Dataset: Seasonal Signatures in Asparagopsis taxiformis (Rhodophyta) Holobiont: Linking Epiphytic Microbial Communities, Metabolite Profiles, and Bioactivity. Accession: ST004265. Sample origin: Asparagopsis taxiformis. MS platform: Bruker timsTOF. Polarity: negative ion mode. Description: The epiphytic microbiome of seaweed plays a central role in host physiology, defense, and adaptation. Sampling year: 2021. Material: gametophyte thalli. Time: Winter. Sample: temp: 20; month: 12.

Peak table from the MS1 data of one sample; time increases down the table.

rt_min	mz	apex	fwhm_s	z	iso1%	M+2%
7.19	383.1439	2.2e3	8	-	-	-
7.19	235.1342	2.0e3	6	-	-	-
7.21	407.1870	1.8e3	6	-	-	-
7.21	359.2622	1.4e3	10	-	-	-
7.27	313.2385	2.0e3	5	-	-	-
7.29	335.2217	1.9e3	9	-	-	-
7.29	222.9156	1.5e3	15	-	-	-
7.29	392.8549	1.4e3	14	-	-	-
7.31	299.2597	2.2e3	12	-	-	-
7.35	456.8357	1.1e3	6	-	-	-
7.37	288.8881	1.5e3	8	-	-	-
7.37	506.8327	1.5e3	14	-	-	-
7.38	469.2817	1.8e3	10	-	-	-
7.38	204.9708	1.3e3	14	-	-	-
7.42	421.2039	2.1e3	5	-	-	-
7.42	657.0931	1.9e3	5	-	-	-
7.44	397.1586	2.2e3	10	-	-	-
7.44	503.1225	1.7e3	8	-	-	-
7.48	210.8877	2.0e3	5	-	-	-
7.49	706.9236	2.3e3	10	-	-	-
7.49	491.1040	1.4e3	4	-	-	-
7.51	449.3275	2.1e3	5	-	-	-
7.57	506.8321	1.6e3	16	-	-	-
7.59	416.8424	1.3e3	8	-	-	-
7.62	184.9682	1.3e3	14	-	-	-
7.62	246.9428	1.2e3	10	-	-	-
7.62	221.0671	1.2e3	16	-	-	-
7.62	261.0598	1.2e3	16	-	-	-
7.66	144.9755	2.1e3	41	-	-	-
7.66	118.9517	1.9e3	53	-	-	-
7.66	222.9155	1.4e3	8	-	-	-
7.68	353.2160	2.0e3	5	-	-	-
7.68	417.2108	1.7e3	9	-	-	-
7.69	251.2016	2.2e3	7	-	-	-
7.69	288.8884	1.2e3	11	-	-	-
7.73	188.9054	1.3e3	39	-	-	-
7.73	354.8602	1.3e3	11	-	-	-
7.77	180.9263	1.9e3	125	-	-	-
7.81	416.8415	1.3e3	7	-	-	-
7.84	392.8552	1.5e3	37	-	-	-
7.90	295.2276	2.1e3	7	-	-	-
7.92	405.1560	1.1e3	8	-	-	-
7.98	383.1749	1.4e3	15	-	-	-
8.00	419.1513	2.2e3	23	-	-	-
8.00	248.8953	1.3e3	14	-	-	-
8.02	284.2601	1.5e3	5	-	-	-
8.05	511.2510	1.3e3	32	-	-	-
8.05	118.9267	1.2e3	8	-	-	-
8.07	156.9549	1.5e3	41	-	-	-
8.11	535.2119	1.8e3	62	-	-	-
8.14	327.2905	1.7e3	4	-	-	-
8.18	884.5454	1.9e3	43	-	-	-
8.19	261.0597	1.3e3	9	-	-	-
8.23	188.9058	1.4e3	12	-	-	-
8.25	641.0222	2.1e3	13	-	-	-
8.27	221.1547	1.5e3	33	-	-	-
8.30	511.3283	2.2e3	20	-	-	-
8.34	833.5416	1.3e3	14	-	-	-
8.36	327.2729	1.5e3	14	-	-	-
8.43	339.2359	1.3e3	9	-	-	-
8.45	489.1963	1.2e3	9	-	-	-
8.49	327.1798	1.8e3	37	-	-	-
8.56	403.2883	1.6e3	49	-	-	-
8.56	526.3464	1.4e3	21	-	-	-
8.63	466.2261	1.7e3	36	-	-	-
8.65	487.2037	1.7e3	60	-	-	-
8.65	184.8637	1.6e3	47	-	-	-
8.72	254.2492	1.8e3	26	-	-	-
8.77	488.2572	2.0e3	23	-	-	-
8.77	527.2037	1.9e3	83	-	-	-
8.85	648.2484	1.4e3	10	-	-	-
8.85	489.1908	1.3e3	32	-	-	-
8.90	523.2167	2.2e3	52	-	-	-
8.90	476.2758	1.6e3	37	-	-	-
8.90	541.3313	1.4e3	8	-	-	-
8.90	496.2822	1.4e3	20	-	-	-
8.90	172.8428	1.2e3	13	-	-	-
8.93	176.9494	2.3e3	108	-	-	-
8.93	471.2238	1.9e3	56	-	-	-
8.93	640.3026	1.5e3	39	-	-	-
8.93	505.3539	1.3e3	8	-	-	-
8.96	369.2806	1.9e3	50	-	-	-
8.96	353.2148	1.7e3	10	-	-	-
8.96	314.8937	1.1e3	16	-	-	-
8.99	150.8865	1.4e3	14	-	-	-
9.01	425.1855	1.8e3	45	-	-	-
9.01	271.2283	1.4e3	21	-	-	-
9.01	603.1881	1.3e3	28	-	-	-
9.04	152.8837	2.0e3	24	-	-	-
9.04	655.4567	1.7e3	16	-	-	-
9.10	484.4371	1.6e3	10	-	-	-
9.10	313.2942	1.3e3	12	-	-	-
9.19	783.5260	1.3e3	9	-	-	-
9.22	196.8429	2.0e3	24	-	-	-
9.22	290.7759	1.5e3	15	-	-	-
9.25	860.5440	1.5e3	21	-	-	-
9.31	337.2360	1.6e3	15	-	-	-
9.38	299.0275	1.6e3	9	-	-	-
9.38	122.9695	1.4e3	15	-	-	-
9.41	634.2780	2.2e3	8	-	-	-
9.41	495.3167	1.4e3	60	-	-	-
9.44	127.0014	1.6e3	39	-	-	-
9.44	555.3899	1.6e3	11	-	-	-
9.44	237.0980	1.3e3	13	-	-	-
9.47	528.2686	1.8e3	9	-	-	-
9.50	304.2666	1.6e3	8	-	-	-
9.50	553.3659	1.5e3	11	-	-	-
9.50	470.2884	1.3e3	28	-	-	-
9.66	471.2730	1.7e3	83	-	-	-
9.69	435.2969	2.3e3	123	-	-	-
9.69	373.2514	2.1e3	13	-	-	-
9.69	625.5590	2.1e3	8	-	-	-
9.72	600.3299	2.0e3	8	-	-	-
9.72	309.2802	1.8e3	9	-	-	-
9.72	586.3153	1.7e3	8	-	-	-
9.75	214.8348	1.2e3	19	-	-	-
9.79	536.2943	2.3e3	17	-	-	-
9.79	457.2582	1.7e3	64	-	-	-
9.85	616.2857	1.3e3	7	-	-	-
9.88	656.2984	2.0e3	11	-	-	-
9.88	565.2461	1.3e3	24	-	-	-
9.91	523.3404	2.0e3	74	-	-	-
9.91	122.9695	1.9e3	38	-	-	-
10.04	297.2439	2.0e3	112	-	-	-
10.04	383.3165	1.7e3	8	-	-	-
10.07	421.2810	1.9e3	131	-	-	-
10.07	517.2636	1.5e3	15	-	-	-
10.10	410.2643	1.2e3	11	-	-	-
10.13	304.2658	2.2e3	8	-	-	-
10.13	468.2495	1.7e3	9	-	-	-
10.13	171.1025	1.1e3	26	-	-	-
10.16	654.2833	2.3e3	8	-	-	-
10.16	221.1548	1.9e3	158	-	-	-
10.16	367.3582	1.2e3	21	-	-	-
10.19	366.2678	2.0e3	60	-	-	-
10.19	702.3027	1.9e3	19	-	-	-
10.22	684.2932	2.2e3	51	-	-	-
10.22	862.5162	1.7e3	23	-	-	-
10.22	701.5000	1.5e3	11	-	-	-
10.26	236.1057	1.2e3	30	-	-	-
10.29	489.3803	1.3e3	45	-	-	-
10.35	689.3153	1.5e3	32	-	-	-
10.35	352.2054	1.5e3	71	-	-	-
10.35	556.3016	1.4e3	13	-	-	-
10.38	657.4596	2.1e3	73	-	-	-
10.38	469.2294	2.0e3	100	-	-	-
10.38	785.4965	2.0e3	15	-	-	-
10.38	214.8351	1.6e3	42	-	-	-
10.41	861.5268	2.0e3	8	-	-	-
10.41	795.5263	1.9e3	9	-	-	-
10.44	556.2686	1.5e3	19	-	-	-
10.48	733.4359	1.1e3	15	-	-	-
10.51	961.6090	1.8e3	9	-	-	-
10.51	347.2992	1.5e3	17	-	-	-
10.51	549.4211	1.5e3	45	-	-	-
10.54	420.1535	1.8e3	88	-	-	-
10.54	783.4681	1.7e3	11	-	-	-
10.54	487.4009	1.5e3	43	-	-	-
10.54	622.4790	1.4e3	17	-	-	-
10.54	807.5274	1.4e3	8	-	-	-
10.54	545.2102	1.4e3	13	-	-	-
10.57	468.2350	1.7e3	38	-	-	-
10.57	586.3621	1.6e3	62	-	-	-
10.57	132.9002	1.4e3	26	-	-	-
10.57	277.1828	1.3e3	30	-	-	-
10.57	294.1793	1.2e3	15	-	-	-
10.60	218.8311	1.7e3	115	-	-	-
10.60	131.9448	1.6e3	17	-	-	-
10.60	339.2000	1.2e3	13	-	-	-
10.63	144.9649	2.1e3	124	-	-	-
10.66	695.4734	2.1e3	26	-	-	-
10.66	760.6203	1.9e3	68	-	-	-
10.66	732.3301	1.6e3	21	-	-	-
10.66	404.3276	1.3e3	19	-	-	-
10.70	549.4232	2.1e3	37	-	-	-
10.70	502.4199	2.0e3	60	-	-	-
10.70	487.3653	1.9e3	67	-	-	-
10.70	669.6049	1.8e3	52	-	-	-
10.70	779.5755	1.8e3	44	-	-	-
10.70	451.4514	1.8e3	55	-	-	-
10.70	688.4286	1.7e3	8	-	-	-
10.70	339.3276	1.7e3	32	-	-	-
10.70	121.0295	1.4e3	34	-	-	-
10.70	653.5370	1.4e3	38	-	-	-
10.73	725.5206	2.2e3	9	-	-	-
10.73	698.3082	2.0e3	13	-	-	-
10.73	768.6716	1.8e3	31	-	-	-
10.73	702.8898	1.5e3	17	3	86	-
10.73	419.3019	1.5e3	43	-	-	-
10.73	702.8542	1.5e3	11	3	89	-
10.73	770.4877	1.4e3	53	-	-	-
10.73	703.2985	1.4e3	15	-	-	-
10.73	532.3745	1.4e3	24	-	-	-
10.73	702.4559	1.4e3	24	2	109	-
10.76	977.4630	2.2e3	15	-	-	-
10.76	724.4568	2.1e3	84	-	-	-
10.76	719.2072	2.1e3	9	-	-	-
10.76	754.6566	1.9e3	29	-	-	-
10.76	765.5560	1.9e3	33	-	-	-
10.76	410.2656	1.7e3	32	-	-	-
10.76	963.4449	1.5e3	11	-	-	-
10.79	455.2714	2.0e3	82	-	-	-
10.79	320.9985	1.9e3	26	-	-	-
10.79	953.4170	1.9e3	17	-	-	-
10.79	174.0775	1.8e3	29	-	-	-
10.79	700.6082	1.7e3	31	-	-	-
10.79	955.4156	1.6e3	9	-	-	-
10.79	601.3543	1.5e3	75	-	-	-
10.79	755.4257	1.5e3	32	-	-	-
10.79	607.3726	1.2e3	9	-	-	-
10.79	703.0220	1.1e3	19	-	-	-
10.82	647.3063	2.3e3	77	-	-	-
10.82	779.5159	2.2e3	26	-	-	-
10.82	562.4407	2.1e3	54	-	-	-
10.82	569.2829	2.1e3	43	-	-	-
10.82	661.5798	2.0e3	21	-	-	-
10.82	657.3351	1.7e3	37	-	-	-
10.82	526.3124	1.5e3	33	-	-	-
10.82	359.2625	1.4e3	11	-	-	-
10.85	523.2756	2.3e3	17	-	-	-
10.85	681.4124	2.3e3	8	-	-	-
10.85	525.2726	2.3e3	9	-	-	-
10.85	339.2363	1.6e3	108	-	-	-
10.85	357.2468	1.6e3	82	-	-	-
10.85	739.4730	1.5e3	43	-	-	-
10.85	702.4239	1.2e3	24	2	90	-
10.85	703.1539	1.2e3	13	-	-	-
10.88	514.3608	2.2e3	103	-	-	-
10.88	611.4535	1.8e3	17	-	-	-
10.88	179.0381	1.5e3	27	-	-	-
10.88	737.5622	1.4e3	53	-	-	-
10.92	731.4377	2.3e3	82	1	58	-
10.92	433.2634	1.9e3	84	-	-	-
10.92	749.5424	1.4e3	45	-	-	-
10.95	531.3726	2.2e3	84	-	-	-
10.95	719.4871	2.2e3	25	-	-	-
10.95	404.3282	1.6e3	22	-	-	-
10.95	537.3510	1.4e3	31	-	-	-
10.95	129.0558	1.3e3	47	-	-	-
10.95	688.8539	1.3e3	11	-	-	-
10.95	683.4214	1.1e3	9	-	-	-
10.98	622.3130	2.0e3	9	-	-	-
10.98	705.4795	1.8e3	27	-	-	-
10.98	625.3994	1.6e3	60	-	-	-
10.98	163.0431	1.6e3	23	-	-	-
10.98	478.2921	1.5e3	8	-	-	-
10.98	688.9511	1.4e3	24	-	-	-
10.98	867.5400	1.3e3	13	-	-	-
10.98	710.4940	1.3e3	13	-	-	-
10.98	847.6372	1.2e3	19	-	-	-
11.01	493.3906	1.7e3	26	-	-	-
11.01	653.3586	1.4e3	31	-	-	-
11.04	198.8399	2.0e3	55	-	-	-
11.04	725.4552	1.3e3	17	-	-	-
11.07	114.9492	2.2e3	36	-	-	-
11.07	973.3859	1.9e3	8	-	-	-
11.07	1001.6438	1.8e3	8	-	-	-
11.07	975.3840	1.4e3	6	-	-	-
11.07	528.4494	1.2e3	16	-	-	-
11.09	253.0934	2.1e3	63	-	-	-
11.09	320.9983	1.6e3	13	-	-	-
11.09	691.5221	1.5e3	47	-	-	-
11.09	171.1027	1.4e3	18	-	-	-
11.09	688.9150	1.4e3	21	-	-	-
11.09	170.8451	1.4e3	12	-	-	-
11.09	242.0758	1.3e3	11	-	-	-
11.09	688.9864	1.2e3	16	-	-	-
11.09	689.1301	1.2e3	20	-	-	-
11.12	511.2601	2.1e3	112	-	-	-
11.12	232.9252	2.1e3	19	-	-	-
11.12	131.9445	2.0e3	43	-	-	-
11.12	721.5477	1.7e3	40	-	-	-
11.12	325.1847	1.6e3	20	-	-	-
11.12	539.3912	1.5e3	47	-	-	-
11.12	866.5368	1.5e3	13	-	-	-
11.12	214.8352	1.4e3	18	-	-	-
11.12	689.2769	1.4e3	11	-	-	-
11.12	688.4272	1.3e3	19	-	-	-
11.12	689.1041	1.2e3	13	-	-	-
11.15	591.4314	2.0e3	42	-	-	-
11.15	688.2683	1.9e3	13	-	-	-
11.15	861.5741	1.7e3	8	-	-	-
11.15	172.9105	1.7e3	16	-	-	-
11.15	779.5175	1.6e3	13	-	-	-
11.15	469.2286	1.4e3	13	-	-	-
11.15	341.1743	1.3e3	18	-	-	-
11.15	275.0548	1.2e3	10	-	-	-
11.15	847.5582	1.2e3	9	-	-	-
11.15	689.0248	1.1e3	14	-	-	-
11.17	831.5834	2.1e3	10	-	-	-
11.17	145.0326	1.7e3	64	-	-	-
11.17	770.4869	1.4e3	24	-	-	-
11.17	219.1391	1.3e3	12	-	-	-
11.17	359.2621	1.2e3	13	-	-	-
11.20	842.4888	1.6e3	20	-	-	-
11.20	325.3111	1.4e3	9	-	-	-
11.22	710.2541	1.8e3	10	-	-	-
11.22	292.8920	1.7e3	16	-	-	-
11.22	688.0904	1.3e3	27	3	109	-
11.22	688.1397	1.3e3	23	-	-	-
11.25	662.5493	2.3e3	23	-	-	-
11.25	687.8918	1.6e3	9	-	-	-
11.25	672.5794	1.6e3	10	-	-	-
11.25	689.1173	1.3e3	10	-	-	-
11.25	688.8164	1.2e3	13	-	-	-
11.28	703.3029	2.2e3	19	-	-	-
11.28	519.3266	2.2e3	13	-	-	-
11.28	687.9581	1.9e3	9	-	-	-
11.28	687.8563	1.5e3	10	-	-	-
11.28	297.2437	1.3e3	16	-	-	-
11.31	580.3035	1.4e3	8	-	-	-
11.36	840.4766	1.7e3	24	-	-	-
11.38	827.5874	2.3e3	30	-	-	-
11.38	351.0087	2.1e3	12	-	-	-
11.38	325.0099	1.5e3	9	-	-	-
11.43	819.5603	1.3e3	16	-	-	-
11.44	973.3831	1.4e3	13	-	-	-
11.46	710.2645	1.2e3	4	-	-	-
11.50	695.4282	2.1e3	13	-	-	-
11.51	256.9224	1.3e3	11	-	-	-
11.57	380.8479	1.8e3	22	-	-	-
11.60	234.9205	1.7e3	32	-	-	-
11.62	319.8845	2.1e3	16	-	-	-
11.62	440.8146	1.9e3	16	-	-	-
11.65	202.8908	2.1e3	15	-	-	-
11.65	156.9434	2.1e3	19	-	-	-
11.65	174.9541	2.0e3	17	-	-	-
11.65	442.8108	1.7e3	14	-	-	-
11.65	163.0962	1.6e3	6	-	-	-
11.67	324.8731	1.8e3	7	-	-	-
11.67	179.9445	1.6e3	12	-	-	-
11.70	302.8710	2.0e3	9	-	-	-
11.70	340.8332	1.8e3	8	-	-	-
11.70	362.8371	1.5e3	7	-	-	-
11.70	176.8847	1.4e3	15	-	-	-
11.72	500.7796	2.0e3	9	-	-	-
11.74	303.0361	1.9e3	16	-	-	-
11.74	420.8065	1.8e3	8	-	-	-
11.76	188.9056	1.6e3	23	-	-	-
11.78	178.8446	1.4e3	7	-	-	-
11.84	376.8563	1.6e3	7	-	-	-
11.87	199.8973	1.7e3	13	-	-	-
11.89	134.9732	1.6e3	17	-	-	-
11.89	130.9516	1.2e3	8	-	-	-
11.91	304.8574	1.6e3	6	-	-	-
11.93	248.8951	1.7e3	14	-	-	-
11.94	408.7978	1.3e3	7	-	-	-
11.96	116.9726	2.2e3	26	-	-	-
11.98	475.1791	2.1e3	9	-	-	-
11.98	473.1781	1.7e3	9	-	-	-
11.98	472.1789	1.4e3	4	-	-	-
11.98	469.1793	1.2e3	4	-	-	-
12.00	288.8883	1.5e3	14	-	-	-
12.04	156.8947	1.9e3	18	-	-	-
12.04	394.8525	1.4e3	12	-	-	-
12.06	159.8938	2.3e3	18	-	-	-
12.06	161.8943	1.6e3	9	-	-	-
12.08	160.8928	2.3e3	22	-	-	-
12.08	339.0032	1.5e3	7	-	-	-
12.10	164.8957	1.8e3	14	-	-	-
12.12	458.8272	2.3e3	42	-	-	-
12.12	216.9340	1.3e3	11	-	-	-
12.14	340.7983	1.4e3	14	-	-	-
12.18	416.8995	2.0e3	32	-	-	-
12.18	246.9428	2.0e3	38	-	-	-
12.20	428.8618	1.4e3	11	-	-	-
12.22	718.7609	1.7e3	21	-	-	-
12.22	403.8227	1.7e3	16	-	-	-
12.22	184.9682	1.3e3	23	-	-	-
12.22	245.8750	1.1e3	6	-	-	-
12.24	434.8553	2.2e3	47	-	-	-
12.24	824.7248	2.2e3	24	-	-	-
12.24	562.7688	2.1e3	34	-	-	-
12.24	423.8183	1.8e3	14	-	-	-
12.24	640.7814	1.3e3	14	-	-	-
12.24	408.8545	1.3e3	5	-	-	-
12.25	522.8060	1.9e3	26	-	-	-
12.25	166.9574	1.6e3	37	-	-	-
12.25	482.8710	1.3e3	12	-	-	-
12.25	668.7317	1.3e3	12	-	-	-
12.27	310.9352	2.0e3	57	-	-	-
12.27	395.8513	1.6e3	16	-	-	-
12.29	204.9709	1.6e3	40	-	-	-
12.29	564.7918	1.4e3	16	-	-	-
12.31	540.8196	1.5e3	31	-	-	-
12.32	270.9428	1.9e3	66	-	-	-
12.32	562.8002	1.5e3	19	-	-	-
12.32	580.8132	1.4e3	18	-	-	-
12.32	428.8369	1.4e3	19	-	-	-
12.34	220.9143	1.7e3	36	-	-	-
12.34	238.8360	1.2e3	19	-	-	-
12.36	474.8484	1.3e3	23	-	-	-
12.37	368.8848	1.4e3	21	-	-	-
12.39	368.8489	2.0e3	40	-	-	-
12.41	273.8837	1.6e3	50	-	-	-
12.43	244.9061	1.9e3	64	-	-	-
12.43	134.9734	1.6e3	15	-	-	-
12.43	476.8365	1.5e3	19	-	-	-
12.46	436.8438	1.8e3	51	-	-	-
12.46	394.8517	1.1e3	9	-	-	-
